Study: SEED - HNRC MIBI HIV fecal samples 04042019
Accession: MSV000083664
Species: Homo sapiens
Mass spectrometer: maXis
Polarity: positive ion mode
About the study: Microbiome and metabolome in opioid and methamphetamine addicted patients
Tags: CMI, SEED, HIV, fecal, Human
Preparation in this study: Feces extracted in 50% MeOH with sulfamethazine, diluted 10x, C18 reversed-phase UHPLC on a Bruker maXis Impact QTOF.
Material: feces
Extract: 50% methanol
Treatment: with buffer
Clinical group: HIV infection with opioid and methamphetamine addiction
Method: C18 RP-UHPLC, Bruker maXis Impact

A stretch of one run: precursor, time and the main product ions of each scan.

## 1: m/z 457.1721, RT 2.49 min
129.102 = 80, 261.131 = 134, 305.161 = 107, 307.080 = 195, 325.092 = 146, 349.184 = 589, 350.187 = 110, 369.117 = 131, 413.143 = 119, 457.170 = 999

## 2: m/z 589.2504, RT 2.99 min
201.125 = 145, 229.117 = 73, 307.084 = 75, 325.096 = 57, 351.110 = 101, 369.119 = 62, 413.143 = 74, 437.239 = 61, 481.262 = 291, 589.249 = 999

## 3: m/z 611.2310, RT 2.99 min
132.100 = 13, 147.076 = 17, 173.128 = 28, 174.132 = 14, 189.088 = 14, 201.122 = 16, 258.112 = 15, 591.254 = 78, 609.349 = 12, 611.232 = 999

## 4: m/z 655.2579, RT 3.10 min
86.097 = 17, 136.075 = 20, 201.121 = 16, 216.099 = 37, 243.138 = 18, 310.102 = 17, 622.028 = 25, 635.278 = 89, 636.284 = 18, 655.259 = 999

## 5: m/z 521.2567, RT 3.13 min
86.096 = 79, 110.072 = 84, 120.082 = 137, 129.103 = 128, 132.106 = 53, 136.074 = 137, 173.128 = 70, 229.155 = 104, 240.137 = 48, 521.257 = 999

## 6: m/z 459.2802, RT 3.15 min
89.061 = 999, 90.064 = 79, 120.080 = 127, 129.102 = 106, 133.086 = 660, 134.089 = 92, 173.126 = 77, 177.113 = 184, 201.125 = 77, 215.139 = 236

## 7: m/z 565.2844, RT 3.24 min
70.067 = 79, 84.080 = 76, 86.098 = 67, 120.081 = 107, 129.102 = 94, 136.078 = 72, 215.141 = 135, 229.150 = 78, 345.202 = 135, 565.282 = 999

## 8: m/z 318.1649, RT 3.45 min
89.061 = 999, 145.016 = 619, 190.046 = 544

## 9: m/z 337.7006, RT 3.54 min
89.061 = 999, 133.086 = 930, 161.069 = 730, 177.112 = 634, 207.056 = 779, 221.140 = 689, 233.067 = 772, 271.132 = 723, 315.152 = 703, 321.125 = 634

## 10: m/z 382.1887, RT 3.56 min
89.061 = 390, 120.082 = 270, 133.086 = 174, 183.147 = 168, 331.188 = 199, 347.169 = 270, 375.206 = 348, 382.190 = 999

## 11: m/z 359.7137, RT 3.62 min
89.060 = 999, 102.069 = 375, 120.080 = 426, 124.083 = 312, 133.085 = 521, 177.113 = 521, 233.073 = 513, 277.092 = 454

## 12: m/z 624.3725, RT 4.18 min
89.060 = 41, 133.086 = 63, 177.112 = 31, 393.969 = 24, 455.988 = 19, 475.994 = 27, 477.990 = 41, 540.006 = 105, 558.017 = 35, 622.029 = 999

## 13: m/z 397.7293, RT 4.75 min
89.061 = 291, 91.053 = 191, 121.064 = 999, 330.245 = 227

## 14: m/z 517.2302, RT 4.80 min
142.939 = 999, 173.095 = 249, 185.096 = 448, 199.112 = 298, 211.113 = 234, 237.128 = 225, 245.116 = 347, 333.183 = 338, 351.193 = 282, 397.202 = 239

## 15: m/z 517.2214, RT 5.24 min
133.086 = 42, 142.938 = 999, 397.279 = 75, 469.273 = 304, 469.778 = 55, 470.280 = 105, 517.223 = 56

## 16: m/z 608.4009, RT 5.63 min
121.066 = 430, 133.086 = 535, 149.094 = 186, 165.091 = 376, 177.129 = 966, 178.130 = 251, 221.153 = 999, 222.157 = 300, 265.183 = 203, 591.368 = 287

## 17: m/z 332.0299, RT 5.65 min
183.068 = 353, 184.075 = 490, 218.036 = 254, 232.056 = 229, 233.061 = 324, 238.049 = 211, 248.010 = 999, 250.009 = 273, 260.007 = 221, 266.018 = 197

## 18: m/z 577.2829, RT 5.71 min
142.939 = 260, 292.147 = 29, 311.128 = 999, 312.131 = 151, 313.127 = 56, 329.137 = 30, 422.215 = 25, 440.224 = 94, 441.232 = 33, 466.206 = 29

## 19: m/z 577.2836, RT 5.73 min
120.958 = 20, 142.939 = 185, 289.145 = 17, 291.143 = 16, 292.151 = 21, 311.127 = 999, 312.131 = 156, 313.128 = 49, 329.138 = 29, 440.224 = 35

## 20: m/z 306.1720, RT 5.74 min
136.923 = 999, 154.933 = 525, 172.944 = 287, 190.953 = 141, 261.174 = 49, 288.034 = 48

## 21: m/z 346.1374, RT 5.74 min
136.922 = 999, 137.923 = 23, 138.917 = 50, 154.932 = 447, 172.942 = 281, 190.953 = 97, 225.153 = 28, 305.111 = 93, 323.121 = 79, 341.129 = 78

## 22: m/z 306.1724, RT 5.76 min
136.922 = 999, 138.923 = 86, 154.933 = 492, 156.932 = 40, 172.944 = 221, 190.953 = 68

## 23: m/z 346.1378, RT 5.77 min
136.922 = 999, 138.919 = 37, 154.933 = 751, 172.943 = 238, 190.958 = 64, 225.152 = 39, 261.175 = 34, 305.106 = 59, 323.123 = 40, 341.133 = 73

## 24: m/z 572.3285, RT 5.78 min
120.957 = 620, 142.939 = 129, 147.082 = 48, 177.114 = 48, 259.209 = 75, 289.146 = 999, 290.149 = 180, 311.128 = 814, 468.332 = 43, 569.330 = 40

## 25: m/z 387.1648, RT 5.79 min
136.922 = 999, 138.917 = 50, 154.933 = 497, 172.943 = 271, 190.956 = 86, 225.156 = 51, 305.112 = 193, 323.122 = 189, 341.132 = 244, 359.142 = 62

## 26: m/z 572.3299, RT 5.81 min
89.061 = 196, 120.957 = 759, 133.086 = 174, 142.939 = 230, 147.082 = 135, 259.206 = 220, 289.145 = 999, 290.148 = 115, 311.127 = 812, 437.237 = 77

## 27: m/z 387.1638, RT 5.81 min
136.923 = 999, 138.921 = 48, 154.933 = 491, 172.944 = 224, 190.955 = 91, 243.163 = 36, 305.110 = 256, 323.122 = 183, 341.132 = 235, 359.142 = 46

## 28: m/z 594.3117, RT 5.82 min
133.087 = 29, 142.939 = 164, 177.112 = 25, 256.872 = 20, 274.883 = 21, 311.128 = 999, 312.131 = 152, 313.126 = 50, 329.138 = 35, 544.328 = 23

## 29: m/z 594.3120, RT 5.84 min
120.958 = 19, 142.940 = 138, 274.885 = 11, 289.148 = 14, 292.898 = 12, 311.128 = 999, 312.131 = 115, 313.125 = 44, 329.140 = 31, 425.062 = 17

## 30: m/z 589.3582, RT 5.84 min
120.958 = 462, 133.087 = 87, 142.940 = 154, 154.934 = 85, 289.146 = 940, 290.150 = 86, 305.110 = 104, 311.128 = 999, 323.124 = 91, 341.129 = 111

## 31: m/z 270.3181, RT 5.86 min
186.224 = 666, 187.227 = 53, 192.881 = 53, 270.316 = 999

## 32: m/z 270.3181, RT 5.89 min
102.129 = 63, 184.211 = 56, 186.224 = 639, 187.225 = 114, 270.318 = 999

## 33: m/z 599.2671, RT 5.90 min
87.047 = 15, 142.941 = 182, 144.938 = 18, 177.115 = 15, 311.129 = 999, 312.133 = 186, 313.126 = 146, 314.128 = 29, 329.137 = 29, 599.272 = 67

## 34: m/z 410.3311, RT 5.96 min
135.119 = 161, 147.119 = 194, 149.134 = 122, 163.149 = 125, 215.182 = 192, 247.172 = 201, 337.256 = 271, 355.268 = 357, 357.283 = 999, 358.286 = 279

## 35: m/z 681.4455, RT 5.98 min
133.087 = 39, 293.223 = 33, 357.282 = 31, 413.270 = 173, 415.286 = 999, 416.290 = 308, 417.293 = 40, 433.298 = 127, 632.379 = 79, 632.884 = 50

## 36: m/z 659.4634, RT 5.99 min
195.139 = 83, 311.131 = 142, 337.258 = 78, 339.269 = 88, 355.266 = 127, 356.270 = 64, 357.284 = 999, 358.286 = 317, 610.364 = 99, 610.868 = 118

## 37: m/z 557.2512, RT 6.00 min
250.106 = 294, 276.085 = 151, 276.121 = 206, 292.154 = 350, 380.170 = 410, 381.174 = 172, 422.218 = 991, 423.219 = 314, 448.197 = 999, 449.199 = 246

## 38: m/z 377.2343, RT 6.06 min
109.106 = 67, 135.117 = 55, 142.940 = 118, 161.135 = 46, 311.132 = 50, 357.278 = 103, 377.234 = 999

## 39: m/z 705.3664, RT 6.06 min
311.127 = 235, 312.138 = 50, 447.041 = 61, 465.058 = 71, 625.395 = 197, 626.405 = 77, 685.399 = 93, 687.369 = 56, 689.365 = 214, 705.362 = 999

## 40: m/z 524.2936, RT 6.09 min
89.060 = 99, 121.066 = 193, 133.088 = 154, 165.093 = 244, 209.119 = 98, 277.220 = 123, 315.184 = 484, 316.185 = 113, 427.310 = 229, 449.293 = 999

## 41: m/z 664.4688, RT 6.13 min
87.045 = 177, 89.061 = 444, 131.072 = 154, 133.087 = 999, 175.098 = 194, 177.113 = 494, 219.124 = 82, 221.140 = 88, 311.129 = 86, 629.434 = 77

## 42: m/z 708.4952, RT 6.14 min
87.046 = 148, 89.061 = 458, 131.072 = 124, 133.087 = 999, 175.098 = 242, 177.114 = 495, 219.125 = 99, 221.141 = 93, 625.399 = 90, 691.465 = 104

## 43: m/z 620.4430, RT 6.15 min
89.061 = 467, 133.087 = 856, 177.114 = 368, 393.974 = 244, 455.991 = 222, 477.992 = 404, 537.342 = 398, 538.348 = 202, 540.010 = 999, 558.022 = 300

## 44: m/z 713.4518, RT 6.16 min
89.060 = 8, 133.088 = 12, 177.114 = 6, 713.452 = 999

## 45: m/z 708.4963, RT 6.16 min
87.045 = 110, 89.061 = 460, 131.072 = 145, 133.087 = 999, 175.099 = 182, 177.114 = 503, 221.141 = 133, 259.208 = 78, 691.468 = 80, 708.495 = 113

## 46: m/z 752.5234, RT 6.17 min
87.046 = 106, 89.061 = 408, 131.072 = 132, 133.087 = 999, 134.091 = 69, 175.099 = 172, 177.114 = 489, 221.140 = 118, 669.426 = 70, 752.521 = 155

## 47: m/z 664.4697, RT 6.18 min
87.045 = 94, 89.061 = 506, 133.087 = 999, 175.098 = 118, 177.114 = 509, 221.139 = 141, 522.313 = 157, 522.814 = 93, 581.372 = 254, 613.346 = 107

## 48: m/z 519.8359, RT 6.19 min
89.061 = 702, 133.088 = 999, 147.082 = 383, 177.114 = 459, 191.109 = 217, 349.187 = 196, 393.213 = 233, 437.240 = 307, 481.267 = 350, 495.262 = 167

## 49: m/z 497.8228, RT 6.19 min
89.061 = 734, 133.088 = 999, 147.082 = 495, 177.114 = 397, 191.109 = 258, 349.187 = 218, 393.214 = 231, 437.240 = 337, 481.267 = 329, 495.262 = 242

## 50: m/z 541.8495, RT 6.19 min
89.061 = 650, 133.087 = 999, 147.082 = 293, 177.114 = 436, 191.108 = 177, 393.214 = 196, 437.240 = 219, 481.267 = 289, 525.293 = 302, 539.289 = 193

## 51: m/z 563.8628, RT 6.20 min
89.061 = 565, 133.087 = 999, 144.079 = 203, 147.082 = 228, 177.114 = 497, 221.141 = 136, 393.214 = 174, 437.240 = 186, 481.268 = 240, 525.294 = 292

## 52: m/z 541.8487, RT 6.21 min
89.061 = 673, 133.087 = 999, 144.078 = 187, 147.082 = 266, 177.114 = 450, 393.213 = 174, 437.240 = 211, 481.267 = 321, 525.293 = 319, 539.286 = 195

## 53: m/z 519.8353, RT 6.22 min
89.061 = 612, 133.087 = 999, 147.082 = 333, 177.114 = 414, 191.108 = 162, 349.186 = 194, 393.213 = 217, 437.240 = 264, 481.265 = 360, 495.261 = 170

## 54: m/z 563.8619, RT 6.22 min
89.061 = 590, 133.087 = 999, 144.078 = 243, 147.082 = 198, 177.114 = 470, 221.140 = 139, 393.214 = 172, 437.239 = 196, 481.266 = 241, 525.293 = 309

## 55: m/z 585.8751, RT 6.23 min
89.061 = 556, 133.087 = 999, 144.078 = 237, 147.082 = 192, 166.091 = 176, 177.114 = 477, 437.239 = 157, 481.266 = 187, 525.294 = 250, 569.320 = 249

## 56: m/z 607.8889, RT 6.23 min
89.061 = 605, 133.087 = 999, 144.079 = 277, 147.082 = 163, 166.091 = 218, 177.114 = 536, 437.240 = 168, 481.267 = 215, 525.292 = 286, 569.320 = 269

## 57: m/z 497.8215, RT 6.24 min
89.061 = 696, 133.087 = 999, 147.082 = 393, 177.113 = 474, 305.160 = 224, 349.186 = 231, 393.211 = 285, 437.240 = 435, 481.266 = 394, 495.260 = 266

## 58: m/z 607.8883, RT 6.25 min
89.061 = 552, 133.087 = 999, 144.078 = 261, 166.091 = 207, 177.114 = 474, 221.141 = 163, 393.213 = 152, 481.269 = 192, 525.292 = 218, 569.321 = 256

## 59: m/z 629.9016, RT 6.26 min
89.061 = 628, 133.087 = 999, 144.078 = 249, 166.091 = 225, 177.114 = 602, 221.141 = 187, 525.291 = 206, 569.319 = 204, 613.345 = 265, 626.399 = 170

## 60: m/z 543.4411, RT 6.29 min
85.102 = 21, 90.056 = 829, 91.059 = 39, 95.087 = 40, 109.102 = 39, 183.176 = 142, 184.179 = 20, 254.214 = 22, 272.224 = 999, 273.228 = 187

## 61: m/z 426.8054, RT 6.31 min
90.056 = 438, 223.139 = 194, 241.149 = 206, 266.181 = 797, 284.191 = 999, 285.195 = 175, 302.203 = 624, 310.171 = 922, 328.181 = 920, 329.185 = 165

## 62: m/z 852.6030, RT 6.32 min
310.171 = 110, 311.128 = 206, 316.188 = 999, 328.182 = 165, 581.387 = 741, 582.390 = 260, 752.520 = 204, 753.523 = 103, 757.475 = 780, 758.479 = 313

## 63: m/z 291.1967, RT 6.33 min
223.138 = 264, 241.150 = 386, 243.163 = 220, 259.158 = 187, 261.172 = 113, 264.165 = 209, 266.182 = 898, 267.185 = 167, 277.168 = 114, 284.191 = 999

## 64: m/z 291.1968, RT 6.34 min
81.997 = 170, 223.135 = 218, 235.059 = 118, 241.148 = 247, 259.158 = 204, 266.180 = 999, 267.185 = 122, 282.174 = 162, 284.191 = 962, 285.197 = 166

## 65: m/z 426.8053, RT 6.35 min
90.056 = 406, 241.149 = 186, 266.182 = 759, 284.191 = 939, 302.202 = 611, 310.171 = 799, 328.180 = 999, 329.186 = 204, 346.190 = 175, 399.219 = 195

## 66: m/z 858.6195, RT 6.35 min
316.187 = 999, 317.191 = 167, 318.193 = 16, 587.402 = 19, 757.473 = 26, 758.478 = 70, 759.480 = 21

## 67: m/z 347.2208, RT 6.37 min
136.925 = 65, 172.942 = 44, 249.110 = 48, 284.189 = 60, 347.219 = 999

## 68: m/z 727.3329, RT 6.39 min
133.085 = 16, 277.218 = 17, 313.273 = 19, 316.190 = 24, 603.373 = 13, 609.388 = 10, 625.393 = 12, 626.394 = 15, 627.404 = 23, 727.333 = 999

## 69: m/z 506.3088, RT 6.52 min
109.100 = 27, 195.000 = 48, 311.127 = 70, 456.271 = 83, 456.766 = 47, 491.311 = 39, 506.308 = 999

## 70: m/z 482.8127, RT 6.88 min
89.062 = 361, 121.066 = 566, 133.089 = 358, 135.080 = 373, 247.205 = 999, 381.262 = 319, 421.270 = 987, 422.280 = 313, 451.226 = 728, 481.230 = 307

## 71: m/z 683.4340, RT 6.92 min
133.086 = 7, 683.434 = 999

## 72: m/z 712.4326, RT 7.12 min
711.429 = 999, 712.433 = 371

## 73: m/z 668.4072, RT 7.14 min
667.403 = 999, 668.406 = 360

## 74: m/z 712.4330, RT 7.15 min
711.429 = 999, 712.433 = 349

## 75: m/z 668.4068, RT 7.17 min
667.403 = 999, 668.407 = 347

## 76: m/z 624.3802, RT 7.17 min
393.972 = 19, 455.991 = 20, 475.995 = 21, 477.990 = 39, 540.007 = 96, 558.016 = 28, 622.029 = 874, 624.380 = 999

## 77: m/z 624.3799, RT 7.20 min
393.972 = 25, 413.979 = 12, 415.972 = 15, 455.987 = 18, 475.995 = 22, 477.990 = 37, 540.007 = 105, 558.017 = 37, 622.029 = 999, 624.381 = 329

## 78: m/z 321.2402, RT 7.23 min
265.099 = 51, 321.240 = 999

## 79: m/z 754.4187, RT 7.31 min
133.089 = 15, 174.057 = 12, 233.188 = 12, 277.219 = 25, 343.220 = 54, 358.282 = 44, 419.266 = 14, 751.470 = 47, 752.470 = 13, 754.416 = 999

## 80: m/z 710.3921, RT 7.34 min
121.065 = 11, 132.028 = 18, 133.086 = 24, 165.091 = 10, 174.059 = 10, 233.194 = 18, 277.217 = 18, 651.416 = 25, 707.440 = 23, 710.392 = 999

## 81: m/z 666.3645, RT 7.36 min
89.061 = 14, 132.028 = 11, 133.087 = 22, 165.091 = 10, 234.195 = 13, 277.215 = 25, 607.384 = 18, 647.439 = 10, 663.405 = 19, 666.366 = 999

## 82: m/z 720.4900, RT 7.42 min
89.062 = 88, 101.060 = 999, 102.063 = 144, 133.088 = 117, 165.092 = 84, 233.138 = 89, 233.192 = 188, 234.191 = 78, 277.215 = 289, 720.492 = 373

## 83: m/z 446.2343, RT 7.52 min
90.976 = 26, 387.258 = 54, 443.336 = 61, 446.233 = 999

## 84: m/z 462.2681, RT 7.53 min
208.043 = 359, 209.048 = 93, 268.299 = 41, 310.323 = 38, 311.326 = 26, 416.266 = 44, 444.257 = 638, 445.261 = 214, 446.254 = 48, 462.267 = 999

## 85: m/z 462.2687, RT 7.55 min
181.030 = 32, 208.044 = 373, 209.048 = 100, 268.301 = 47, 310.323 = 306, 311.329 = 51, 444.258 = 765, 445.261 = 238, 446.253 = 61, 462.266 = 999

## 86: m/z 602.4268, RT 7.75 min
115.076 = 999, 116.078 = 75, 147.079 = 59, 165.087 = 36, 233.189 = 146, 277.218 = 97, 321.213 = 23, 602.422 = 107

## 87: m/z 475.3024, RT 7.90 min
241.109 = 14, 251.048 = 177, 307.111 = 162, 308.110 = 16, 325.267 = 18, 363.173 = 136, 364.176 = 43, 475.303 = 999

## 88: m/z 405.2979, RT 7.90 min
293.130 = 169, 317.201 = 319, 319.198 = 375, 337.207 = 265, 405.298 = 999

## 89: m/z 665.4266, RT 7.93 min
129.094 = 21, 131.098 = 11, 133.088 = 31, 165.093 = 25, 233.194 = 12, 277.217 = 16, 403.285 = 13, 423.194 = 12, 663.408 = 11, 665.425 = 999

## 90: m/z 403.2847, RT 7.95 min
293.135 = 59, 337.207 = 29, 400.393 = 36, 403.283 = 999

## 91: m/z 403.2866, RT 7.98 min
83.088 = 10, 98.979 = 10, 121.066 = 14, 125.022 = 27, 319.209 = 11, 359.227 = 25, 360.233 = 15, 377.240 = 17, 401.402 = 11, 403.286 = 999

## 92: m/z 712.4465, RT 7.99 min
89.061 = 35, 131.072 = 24, 133.088 = 57, 177.116 = 19, 332.099 = 18, 375.207 = 23, 403.289 = 23, 709.451 = 36, 710.458 = 17, 712.445 = 999

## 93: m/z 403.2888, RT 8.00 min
98.977 = 14, 112.051 = 12, 125.023 = 9, 133.106 = 10, 210.129 = 10, 359.238 = 15, 377.241 = 21, 400.399 = 14, 401.418 = 11, 403.288 = 999

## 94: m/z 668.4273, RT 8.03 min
89.062 = 21, 133.089 = 62, 177.095 = 24, 177.116 = 13, 239.115 = 13, 403.286 = 9, 611.376 = 11, 665.452 = 22, 666.436 = 9, 668.426 = 999

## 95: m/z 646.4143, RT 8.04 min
89.062 = 30, 133.089 = 28, 177.113 = 19, 213.098 = 19, 239.110 = 14, 321.072 = 13, 403.296 = 23, 523.289 = 14, 643.392 = 14, 646.413 = 999

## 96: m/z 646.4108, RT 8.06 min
89.062 = 27, 128.959 = 11, 133.091 = 30, 177.096 = 10, 177.116 = 14, 199.101 = 12, 403.286 = 10, 643.907 = 10, 644.026 = 9, 646.412 = 999

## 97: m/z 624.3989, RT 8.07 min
393.979 = 18, 415.983 = 14, 455.997 = 19, 476.004 = 22, 477.999 = 42, 540.018 = 109, 541.020 = 14, 558.028 = 34, 622.042 = 999, 624.397 = 99

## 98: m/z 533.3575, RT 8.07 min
89.062 = 22, 119.089 = 16, 121.065 = 19, 233.193 = 27, 277.225 = 22, 421.234 = 17, 533.357 = 999

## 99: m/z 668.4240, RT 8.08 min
89.062 = 34, 128.960 = 36, 133.089 = 64, 177.093 = 34, 177.115 = 32, 403.292 = 40, 624.399 = 45, 625.401 = 44, 665.442 = 55, 668.423 = 999

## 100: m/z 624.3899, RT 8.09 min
393.975 = 26, 413.980 = 17, 415.977 = 19, 455.992 = 26, 475.997 = 23, 477.994 = 48, 540.011 = 126, 558.021 = 32, 622.034 = 999, 624.390 = 66
